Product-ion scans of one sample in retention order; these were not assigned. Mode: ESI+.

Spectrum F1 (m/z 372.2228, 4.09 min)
ms2 <- data.frame(mass = c(86.060, 87.044, 89.060, 100.112, 103.040, 103.075, 117.055, 131.071, 133.086, 161.081, 161.095, 177.113, 185.097, 273.113, 291.123, 309.099, 319.118, 337.091, 337.129, 355.141, 355.197, 372.223),
  height = c(2, 4, 33, 6, 2, 2, 100, 3, 21, 11, 2, 7, 2, 2, 3, 2, 3, 2, 6, 3, 7, 17))

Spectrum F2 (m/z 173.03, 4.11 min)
ms2 <- data.frame(mass = c(90.903, 97.008, 99.003, 104.009, 122.019, 132.004, 145.035, 149.941, 150.014, 173.030),
  height = c(1, 2, 11, 1, 62, 20, 2, 4, 100, 3))

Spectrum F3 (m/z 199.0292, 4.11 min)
ms2 <- data.frame(mass = c(78.997, 93.070, 97.008, 97.065, 106.992, 107.086, 111.081, 121.065, 123.080, 125.003, 125.096, 130.008, 135.081, 139.076, 148.019, 153.091, 158.003, 176.014, 181.087),
  height = c(3, 1, 17, 1, 39, 2, 1, 2, 1, 100, 1, 2, 2, 2, 3, 3, 46, 30, 2))

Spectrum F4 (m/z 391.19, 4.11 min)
ms2 <- data.frame(mass = c(83.049, 95.049, 113.060, 121.065, 149.024, 163.075, 167.034, 169.086, 183.117, 211.112, 239.105, 271.071, 281.055, 281.113, 299.066, 305.157, 327.159, 345.134, 373.091, 373.133, 373.174, 391.194),
  height = c(1, 1, 1, 1, 46, 1, 3, 1, 1, 1, 1, 5, 1, 1, 14, 39, 1, 1, 1, 1, 2, 100))

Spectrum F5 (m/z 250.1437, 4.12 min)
ms2 <- data.frame(mass = c(91.054, 119.086, 174.092, 175.099, 176.106, 189.114, 204.139, 208.955, 226.924, 232.096, 232.133, 250.144),
  height = c(1, 2, 1, 8, 2, 1, 65, 2, 1, 2, 52, 100))

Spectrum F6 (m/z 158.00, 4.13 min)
ms2 <- data.frame(mass = c(78.997, 97.008, 106.992, 120.024, 125.003, 130.008, 148.019, 158.003),
  height = c(7, 44, 38, 1, 100, 2, 3, 2))

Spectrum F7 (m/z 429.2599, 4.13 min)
ms2 <- data.frame(mass = c(93.070, 105.070, 107.049, 107.086, 119.086, 121.065, 124.076, 136.112, 147.117, 148.076, 149.060, 149.133, 166.086, 175.112, 184.097, 192.139, 202.108, 357.217, 375.228, 393.239, 411.249, 429.261),
  height = c(4, 5, 4, 4, 5, 4, 11, 4, 11, 9, 4, 3, 16, 5, 4, 5, 5, 4, 14, 44, 100, 25))

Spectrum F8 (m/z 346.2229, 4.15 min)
ms2 <- data.frame(mass = c(81.070, 95.086, 97.065, 102.055, 105.070, 107.086, 109.065, 119.086, 120.066, 123.080, 124.076, 125.060, 133.102, 147.117, 157.102, 159.117, 187.144, 245.154, 251.091, 311.113, 328.212, 346.226),
  height = c(4, 2, 3, 36, 4, 5, 3, 5, 13, 2, 2, 2, 2, 3, 2, 3, 8, 2, 3, 2, 15, 100))

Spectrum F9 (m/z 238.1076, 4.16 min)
ms2 <- data.frame(mass = c(97.029, 115.039, 124.076, 178.086, 196.962, 214.972, 215.060, 220.097, 220.133, 238.108),
  height = c(4, 1, 25, 35, 2, 1, 1, 2, 2, 100))

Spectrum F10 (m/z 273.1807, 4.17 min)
ms2 <- data.frame(mass = c(81.070, 96.081, 101.060, 109.065, 111.044, 114.092, 121.101, 123.081, 123.117, 127.075, 129.091, 139.112, 167.107, 169.086, 191.107, 206.118, 209.117, 224.129, 227.127, 228.160, 255.122, 256.154),
  height = c(8, 23, 24, 42, 32, 35, 19, 27, 7, 32, 15, 23, 17, 100, 11, 20, 9, 32, 8, 13, 8, 38))

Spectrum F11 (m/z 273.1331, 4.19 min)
ms2 <- data.frame(mass = c(81.070, 101.060, 109.065, 111.044, 121.101, 123.081, 123.117, 127.076, 139.112, 149.097, 157.123, 167.107, 169.086, 173.096, 181.123, 185.118, 191.107, 209.117, 219.102, 227.128, 237.113, 255.124),
  height = c(6, 25, 40, 26, 21, 18, 7, 35, 26, 4, 7, 17, 100, 3, 4, 4, 6, 5, 5, 10, 4, 4))

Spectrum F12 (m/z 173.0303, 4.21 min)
ms2 <- data.frame(mass = c(81.070, 85.065, 90.903, 97.008, 99.003, 104.009, 109.065, 122.019, 127.076, 131.930, 132.004, 145.035, 149.941, 150.014, 155.070, 173.030),
  height = c(2, 3, 1, 3, 11, 2, 3, 61, 3, 1, 19, 1, 4, 100, 2, 3))

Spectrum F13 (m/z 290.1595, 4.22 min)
ms2 <- data.frame(mass = c(101.060, 109.065, 111.044, 121.101, 123.081, 123.117, 127.075, 139.112, 157.123, 167.107, 169.086, 181.122, 185.117, 191.107, 203.059, 209.117, 219.102, 221.071, 227.128, 237.113, 255.122, 273.133),
  height = c(15, 15, 11, 8, 7, 3, 24, 11, 4, 12, 100, 3, 10, 3, 3, 5, 2, 2, 25, 5, 7, 17))

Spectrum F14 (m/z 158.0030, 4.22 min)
ms2 <- data.frame(mass = c(78.997, 97.008, 106.992, 120.024, 125.003, 130.008, 148.019, 158.003),
  height = c(7, 43, 38, 1, 100, 2, 3, 2))

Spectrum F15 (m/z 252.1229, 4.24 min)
ms2 <- data.frame(mass = c(79.054, 83.049, 84.960, 108.081, 111.044, 120.081, 123.068, 124.076, 136.076, 154.086, 188.107, 192.102, 206.082, 206.118, 210.148, 210.951, 214.155, 216.103, 234.113, 234.149, 252.123),
  height = c(1, 3, 1, 7, 6, 1, 1, 29, 7, 1, 8, 7, 1, 2, 1, 1, 1, 3, 19, 1, 100))

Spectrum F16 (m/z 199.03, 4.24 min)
ms2 <- data.frame(mass = c(78.997, 93.070, 97.008, 106.992, 107.086, 111.081, 121.065, 123.081, 125.003, 125.096, 130.008, 135.081, 139.076, 148.019, 153.091, 158.003, 176.014, 181.086),
  height = c(3, 2, 18, 39, 2, 1, 2, 1, 100, 1, 2, 2, 2, 3, 3, 44, 29, 3))

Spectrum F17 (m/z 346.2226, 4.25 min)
ms2 <- data.frame(mass = c(81.070, 84.045, 93.070, 95.086, 102.055, 105.070, 107.086, 119.086, 120.066, 121.101, 131.086, 133.101, 145.101, 147.117, 159.117, 171.117, 245.154, 254.175, 284.222, 310.200, 328.212, 346.223),
  height = c(2, 1, 3, 2, 51, 3, 3, 2, 18, 2, 2, 2, 2, 3, 2, 1, 1, 1, 2, 2, 13, 100))

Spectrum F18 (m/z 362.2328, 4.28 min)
ms2 <- data.frame(mass = c(101.060, 103.039, 105.070, 109.065, 111.044, 115.075, 121.101, 123.080, 125.060, 141.091, 169.086, 183.102, 187.097, 214.160, 215.168, 228.138, 231.162, 232.170, 243.162, 326.211, 344.222, 362.234),
  height = c(3, 1, 1, 5, 1, 2, 2, 4, 1, 2, 13, 3, 1, 2, 3, 3, 4, 27, 16, 3, 8, 100))

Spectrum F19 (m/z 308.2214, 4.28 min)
ms2 <- data.frame(mass = c(96.081, 246.222, 264.232, 290.140, 308.222),
  height = c(1, 22, 100, 1, 84))

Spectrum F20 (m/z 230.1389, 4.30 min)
ms2 <- data.frame(mass = c(106.065, 109.065, 121.089, 148.112, 153.092, 155.071, 188.048, 212.128),
  height = c(1, 19, 8, 1, 1, 100, 1, 1))

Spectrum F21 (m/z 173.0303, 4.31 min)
ms2 <- data.frame(mass = c(90.903, 97.008, 99.003, 104.009, 122.019, 131.930, 132.004, 145.035, 149.941, 150.014, 173.030),
  height = c(2, 3, 11, 2, 64, 1, 20, 1, 4, 100, 3))

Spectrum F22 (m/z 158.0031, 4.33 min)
ms2 <- data.frame(mass = c(78.997, 97.008, 106.992, 120.024, 125.003, 130.008, 148.019, 158.003),
  height = c(7, 43, 37, 1, 100, 2, 3, 2))

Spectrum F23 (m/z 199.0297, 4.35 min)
ms2 <- data.frame(mass = c(78.997, 93.070, 97.008, 106.992, 107.086, 111.044, 125.003, 130.008, 135.081, 139.075, 148.019, 153.091, 158.003, 176.014, 181.086),
  height = c(4, 1, 19, 39, 2, 3, 100, 2, 3, 2, 2, 3, 43, 30, 3))

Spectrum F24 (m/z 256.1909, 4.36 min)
ms2 <- data.frame(mass = c(79.055, 81.070, 93.070, 95.086, 105.070, 107.086, 109.101, 111.044, 119.086, 121.102, 154.123, 170.118, 202.159, 203.071, 210.185, 220.170, 221.081, 221.118, 233.060, 238.111, 238.181, 256.191),
  height = c(1, 1, 2, 2, 1, 1, 1, 16, 1, 1, 3, 1, 1, 2, 1, 6, 4, 1, 1, 1, 38, 100))

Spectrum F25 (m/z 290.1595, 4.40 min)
ms2 <- data.frame(mass = c(97.065, 109.065, 111.044, 113.060, 121.101, 123.081, 125.096, 135.081, 153.091, 163.112, 167.107, 169.086, 173.096, 181.086, 191.107, 199.097, 209.118, 219.102, 227.128, 237.112, 255.123, 273.134),
  height = c(3, 4, 3, 4, 5, 12, 3, 3, 5, 3, 15, 100, 3, 5, 9, 13, 13, 12, 20, 10, 24, 10))

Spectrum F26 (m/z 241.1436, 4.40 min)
ms2 <- data.frame(mass = c(85.029, 101.024, 107.086, 109.065, 121.065, 121.101, 123.081, 123.117, 125.097, 135.081, 139.112, 149.096, 163.076, 165.091, 167.071, 177.091, 181.086, 195.101, 205.123, 223.100, 223.133, 241.144),
  height = c(19, 84, 20, 13, 15, 19, 15, 32, 9, 13, 10, 13, 11, 22, 10, 14, 11, 13, 12, 12, 100, 41))

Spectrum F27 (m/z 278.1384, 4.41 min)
ms2 <- data.frame(mass = c(85.065, 107.086, 113.060, 123.082, 135.080, 163.075, 163.099, 190.087, 197.118, 199.986, 213.923, 218.119, 232.098, 235.120, 236.129, 237.110, 255.052, 260.092, 260.129, 261.128, 273.065, 278.139),
  height = c(19, 17, 5, 4, 4, 4, 25, 4, 4, 4, 4, 20, 6, 14, 24, 17, 10, 14, 19, 4, 6, 100))

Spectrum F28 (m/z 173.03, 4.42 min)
ms2 <- data.frame(mass = c(90.903, 95.049, 97.008, 99.003, 104.008, 113.060, 122.019, 127.076, 132.004, 141.055, 145.035, 149.941, 150.014, 173.030),
  height = c(1, 1, 3, 11, 2, 2, 64, 1, 18, 1, 1, 3, 100, 2))

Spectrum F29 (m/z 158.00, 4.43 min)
ms2 <- data.frame(mass = c(78.997, 97.008, 106.992, 120.024, 125.003, 130.008, 148.019, 158.003),
  height = c(7, 44, 38, 1, 100, 1, 3, 2))

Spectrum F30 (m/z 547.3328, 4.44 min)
ms2 <- data.frame(mass = c(87.044, 89.060, 107.070, 117.091, 131.071, 133.086, 175.097, 177.112, 447.348),
  height = c(11, 100, 3, 2, 3, 60, 2, 14, 3))

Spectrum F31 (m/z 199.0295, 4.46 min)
ms2 <- data.frame(mass = c(78.997, 79.055, 93.070, 97.008, 97.065, 106.992, 107.086, 109.101, 111.044, 125.003, 125.060, 130.008, 135.081, 139.076, 148.019, 153.091, 158.003, 163.075, 167.071, 167.090, 176.014, 181.086),
  height = c(3, 1, 2, 18, 1, 39, 2, 1, 1, 100, 1, 2, 2, 3, 3, 3, 45, 1, 2, 3, 31, 2))

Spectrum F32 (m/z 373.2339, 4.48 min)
ms2 <- data.frame(mass = c(83.086, 97.065, 100.076, 100.112, 105.070, 109.065, 111.044, 114.092, 128.071, 139.076, 140.071, 147.117, 151.075, 182.154, 210.149, 227.177, 228.160, 242.140, 245.186, 263.126, 337.213, 355.224),
  height = c(2, 2, 2, 15, 2, 3, 9, 23, 10, 2, 5, 2, 2, 28, 100, 7, 24, 5, 6, 2, 41, 28))

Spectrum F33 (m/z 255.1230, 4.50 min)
ms2 <- data.frame(mass = c(85.029, 107.086, 109.065, 111.044, 121.101, 123.081, 135.081, 139.112, 145.101, 149.096, 151.076, 159.081, 161.060, 167.107, 173.096, 177.091, 191.107, 201.091, 209.118, 219.102, 237.112, 255.123),
  height = c(10, 13, 21, 20, 13, 36, 13, 43, 10, 39, 25, 26, 19, 25, 28, 47, 100, 49, 37, 63, 37, 30))

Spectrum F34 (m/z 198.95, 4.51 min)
ms2 <- data.frame(mass = c(78.997, 93.070, 97.008, 106.992, 107.086, 111.044, 111.081, 121.065, 125.003, 125.060, 130.008, 135.081, 137.096, 139.076, 148.019, 153.091, 158.003, 163.076, 167.071, 176.014, 181.086, 198.950),
  height = c(3, 2, 19, 37, 3, 9, 2, 2, 100, 1, 1, 3, 1, 4, 3, 4, 40, 2, 1, 28, 4, 3))

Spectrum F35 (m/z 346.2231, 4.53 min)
ms2 <- data.frame(mass = c(81.070, 93.070, 95.086, 97.065, 102.055, 105.070, 107.086, 109.065, 109.101, 120.066, 121.102, 123.081, 125.060, 133.101, 146.072, 147.117, 169.086, 225.112, 283.118, 311.112, 328.216, 346.225),
  height = c(5, 5, 3, 4, 50, 4, 5, 5, 2, 20, 4, 5, 4, 2, 2, 3, 3, 3, 2, 4, 11, 100))

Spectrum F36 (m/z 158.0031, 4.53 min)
ms2 <- data.frame(mass = c(78.997, 97.008, 106.992, 120.024, 125.003, 130.008, 148.019, 158.003),
  height = c(7, 45, 37, 1, 100, 2, 3, 2))

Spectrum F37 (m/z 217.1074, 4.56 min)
ms2 <- data.frame(mass = c(83.049, 83.086, 85.065, 87.044, 89.023, 89.060, 101.060, 111.044, 111.080, 113.060, 127.075, 129.055, 137.060, 147.065, 155.070, 173.081, 199.097, 217.107),
  height = c(15, 2, 3, 2, 3, 9, 15, 60, 1, 2, 5, 25, 1, 2, 100, 88, 10, 61))

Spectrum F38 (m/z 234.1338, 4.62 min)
ms2 <- data.frame(mass = c(83.049, 89.060, 101.060, 111.044, 129.055, 147.065, 155.070, 173.081, 199.097, 217.107),
  height = c(3, 4, 4, 20, 8, 1, 35, 50, 8, 100))

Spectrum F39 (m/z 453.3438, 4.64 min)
ms2 <- data.frame(mass = c(83.086, 100.112, 111.044, 117.139, 127.087, 128.071, 139.087, 140.071, 182.154, 192.139, 209.165, 210.149, 226.192, 227.176, 228.160, 308.269, 326.280, 335.244, 336.228, 417.324, 435.334, 453.344),
  height = c(2, 25, 2, 1, 1, 3, 3, 1, 8, 1, 26, 23, 10, 2, 2, 1, 5, 1, 9, 2, 35, 100))

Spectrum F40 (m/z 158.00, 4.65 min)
ms2 <- data.frame(mass = c(78.997, 97.008, 106.992, 120.024, 125.003, 130.008, 148.019, 158.003),
  height = c(7, 43, 38, 1, 100, 2, 3, 2))

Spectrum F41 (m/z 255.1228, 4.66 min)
ms2 <- data.frame(mass = c(107.086, 109.065, 111.044, 121.101, 123.081, 135.080, 139.112, 149.096, 151.076, 159.081, 161.060, 163.112, 167.107, 173.097, 177.091, 191.107, 195.102, 201.091, 209.118, 219.102, 237.113, 255.122),
  height = c(11, 26, 43, 18, 39, 13, 42, 36, 22, 22, 16, 14, 41, 30, 40, 100, 11, 51, 40, 73, 40, 26))

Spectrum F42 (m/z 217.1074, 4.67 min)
ms2 <- data.frame(mass = c(83.049, 83.086, 85.065, 87.044, 89.024, 89.060, 101.060, 111.044, 111.080, 113.060, 127.076, 129.055, 137.060, 147.065, 155.071, 173.081, 199.097, 217.108),
  height = c(14, 2, 3, 2, 3, 10, 13, 56, 2, 2, 5, 26, 1, 2, 100, 92, 10, 72))

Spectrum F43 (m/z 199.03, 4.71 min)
ms2 <- data.frame(mass = c(78.997, 83.050, 93.070, 97.008, 97.065, 106.992, 107.086, 109.065, 111.044, 111.081, 121.101, 123.081, 125.003, 130.008, 135.081, 139.076, 148.019, 153.091, 158.003, 163.076, 176.014, 181.086),
  height = c(3, 1, 2, 17, 3, 39, 1, 1, 1, 1, 1, 1, 100, 2, 1, 2, 3, 1, 43, 1, 29, 1))

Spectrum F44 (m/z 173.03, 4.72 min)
ms2 <- data.frame(mass = c(83.049, 97.008, 99.003, 101.060, 104.009, 111.044, 122.019, 129.055, 132.004, 145.036, 149.941, 150.014, 155.071, 173.030),
  height = c(1, 3, 11, 2, 1, 2, 63, 2, 20, 1, 3, 100, 4, 3))

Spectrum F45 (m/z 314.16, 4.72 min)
ms2 <- data.frame(mass = c(88.076, 109.065, 111.044, 121.101, 151.076, 153.055, 154.086, 167.107, 173.097, 201.092, 203.070, 209.117, 211.097, 215.106, 219.102, 233.117, 243.103, 251.128, 261.112, 269.139, 279.122, 297.134),
  height = c(10, 16, 46, 10, 19, 23, 9, 100, 21, 43, 36, 87, 15, 9, 49, 13, 11, 81, 70, 13, 52, 55))

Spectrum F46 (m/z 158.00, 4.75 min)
ms2 <- data.frame(mass = c(78.997, 97.008, 106.992, 120.024, 125.003, 130.008, 148.019, 158.003),
  height = c(7, 44, 37, 1, 100, 2, 3, 2))

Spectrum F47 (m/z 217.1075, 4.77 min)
ms2 <- data.frame(mass = c(83.049, 83.086, 85.065, 87.044, 89.023, 89.060, 101.060, 111.044, 111.080, 113.060, 127.076, 129.055, 137.060, 147.065, 155.070, 173.081, 199.097, 217.107),
  height = c(15, 2, 3, 2, 3, 10, 14, 54, 2, 2, 5, 26, 1, 2, 100, 86, 10, 68))

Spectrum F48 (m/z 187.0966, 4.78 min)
ms2 <- data.frame(mass = c(81.070, 83.049, 89.024, 95.086, 99.081, 101.060, 103.039, 109.065, 111.044, 113.060, 115.076, 123.117, 123.945, 127.076, 129.055, 137.060, 151.112, 155.071, 163.941, 169.123, 181.951, 187.097),
  height = c(4, 16, 6, 4, 15, 7, 5, 6, 26, 8, 8, 5, 3, 14, 18, 4, 5, 100, 5, 6, 4, 65))

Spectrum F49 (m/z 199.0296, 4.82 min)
ms2 <- data.frame(mass = c(78.997, 97.008, 106.992, 107.086, 121.065, 123.080, 125.003, 130.008, 139.075, 148.019, 153.091, 158.003, 176.014, 181.087),
  height = c(3, 17, 38, 1, 1, 1, 100, 2, 2, 3, 2, 42, 28, 1))

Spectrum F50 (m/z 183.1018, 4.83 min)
ms2 <- data.frame(mass = c(81.070, 95.086, 107.086, 109.065, 109.101, 111.081, 113.060, 113.964, 119.086, 121.101, 123.081, 123.117, 125.060, 127.112, 131.974, 137.096, 141.959, 147.081, 155.107, 159.969, 165.091, 183.102),
  height = c(10, 34, 7, 17, 48, 6, 100, 50, 21, 7, 75, 11, 6, 7, 26, 78, 7, 7, 9, 11, 36, 15))

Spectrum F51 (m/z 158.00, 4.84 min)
ms2 <- data.frame(mass = c(78.997, 97.008, 106.992, 120.024, 125.003, 130.008, 148.019, 158.003),
  height = c(7, 44, 38, 1, 100, 2, 3, 2))

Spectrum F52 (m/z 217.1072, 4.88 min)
ms2 <- data.frame(mass = c(83.049, 83.086, 85.065, 87.044, 89.024, 89.060, 101.060, 111.044, 111.080, 113.060, 127.076, 129.055, 147.066, 155.070, 157.123, 171.117, 173.081, 199.097, 217.107),
  height = c(16, 3, 3, 3, 2, 10, 14, 56, 2, 2, 5, 27, 1, 100, 1, 1, 88, 9, 70))

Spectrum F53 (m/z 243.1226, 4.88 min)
ms2 <- data.frame(mass = c(95.086, 97.065, 109.065, 109.101, 111.044, 119.086, 121.101, 123.081, 137.096, 139.076, 141.091, 147.081, 161.097, 165.091, 167.071, 169.087, 179.107, 183.102, 185.081, 189.091, 207.102, 225.113),
  height = c(24, 20, 9, 18, 14, 13, 9, 100, 28, 8, 11, 19, 15, 32, 42, 8, 17, 7, 9, 17, 58, 58))

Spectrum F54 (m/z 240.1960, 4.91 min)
ms2 <- data.frame(mass = c(84.045, 84.081, 86.060, 87.044, 98.060, 102.055, 104.071, 116.071, 152.107, 163.022, 170.118, 172.133, 191.016, 216.969, 240.196),
  height = c(1, 1, 12, 26, 7, 2, 100, 10, 2, 7, 10, 53, 13, 1, 73))

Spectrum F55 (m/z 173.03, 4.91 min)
ms2 <- data.frame(mass = c(90.903, 97.008, 97.065, 99.003, 104.009, 122.019, 132.004, 145.035, 149.941, 150.014, 155.070, 173.030),
  height = c(1, 3, 1, 11, 2, 64, 18, 2, 3, 100, 2, 3))

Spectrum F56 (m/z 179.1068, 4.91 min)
ms2 <- data.frame(mass = c(81.070, 91.054, 93.070, 95.049, 95.086, 105.070, 107.086, 109.028, 109.065, 109.101, 119.086, 121.065, 123.117, 133.065, 133.101, 136.047, 137.060, 137.096, 151.076, 151.112, 161.096, 179.107),
  height = c(14, 10, 10, 5, 8, 17, 23, 12, 15, 10, 10, 7, 11, 6, 57, 7, 10, 15, 6, 36, 34, 100))

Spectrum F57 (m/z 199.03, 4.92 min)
ms2 <- data.frame(mass = c(78.997, 93.070, 97.008, 97.065, 106.992, 107.086, 111.081, 121.065, 125.003, 130.008, 135.117, 139.076, 148.019, 153.091, 158.003, 176.014, 181.086, 181.111),
  height = c(3, 1, 18, 1, 37, 1, 1, 2, 100, 2, 1, 4, 3, 1, 44, 31, 3, 2))

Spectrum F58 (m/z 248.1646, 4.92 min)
ms2 <- data.frame(mass = c(85.065, 90.089, 93.070, 107.086, 109.101, 121.101, 123.116, 153.091, 167.107, 169.122, 175.001, 195.102, 202.088, 202.122, 207.099, 213.112, 215.131, 224.928, 230.081, 230.119, 230.154, 248.165),
  height = c(3, 2, 4, 5, 4, 6, 3, 6, 26, 2, 5, 14, 2, 4, 4, 10, 10, 16, 3, 4, 100, 81))

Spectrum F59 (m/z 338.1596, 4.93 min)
ms2 <- data.frame(mass = c(83.049, 111.044, 123.081, 164.107, 165.091, 192.102, 210.113, 246.115, 256.134, 274.114, 274.145, 275.130, 278.139, 284.128, 292.160, 302.140, 302.172, 320.114, 320.150, 320.184, 321.135, 338.160),
  height = c(2, 5, 1, 17, 2, 19, 2, 1, 2, 1, 1, 1, 2, 1, 1, 5, 1, 1, 18, 1, 1, 100))

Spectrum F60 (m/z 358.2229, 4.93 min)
ms2 <- data.frame(mass = c(86.097, 89.060, 102.055, 103.039, 105.070, 107.086, 111.044, 119.086, 123.080, 133.086, 133.102, 135.080, 145.101, 169.086, 273.111, 295.118, 295.152, 305.139, 323.114, 323.148, 340.213, 341.123),
  height = c(26, 100, 45, 89, 19, 19, 20, 20, 24, 27, 25, 17, 19, 19, 16, 25, 21, 18, 19, 24, 49, 17))

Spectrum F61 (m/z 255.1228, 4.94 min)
ms2 <- data.frame(mass = c(93.070, 107.086, 109.065, 111.081, 121.101, 123.081, 135.081, 137.060, 139.075, 149.096, 153.091, 163.112, 177.091, 179.107, 191.107, 195.102, 197.081, 209.117, 219.102, 237.112, 237.148, 255.121),
  height = c(38, 39, 48, 62, 62, 76, 32, 64, 52, 98, 70, 43, 68, 28, 100, 63, 55, 56, 49, 68, 27, 72))

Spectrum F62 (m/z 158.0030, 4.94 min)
ms2 <- data.frame(mass = c(78.997, 97.008, 106.992, 120.024, 125.003, 130.008, 148.019, 158.003),
  height = c(7, 44, 37, 1, 100, 2, 3, 2))

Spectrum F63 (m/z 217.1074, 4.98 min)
ms2 <- data.frame(mass = c(83.049, 83.086, 85.065, 89.024, 89.060, 101.060, 111.044, 111.081, 113.060, 127.076, 129.055, 139.076, 147.065, 155.071, 166.029, 171.117, 173.081, 199.097, 217.107),
  height = c(16, 3, 3, 3, 10, 15, 56, 2, 2, 5, 26, 2, 2, 100, 2, 2, 87, 9, 72))

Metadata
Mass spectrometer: Q-Exactive
Extract: unfiltered
Material: culture dissolved organic matter
Run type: medium control
Study: Pseudonitzschia Metabolomes
Accession: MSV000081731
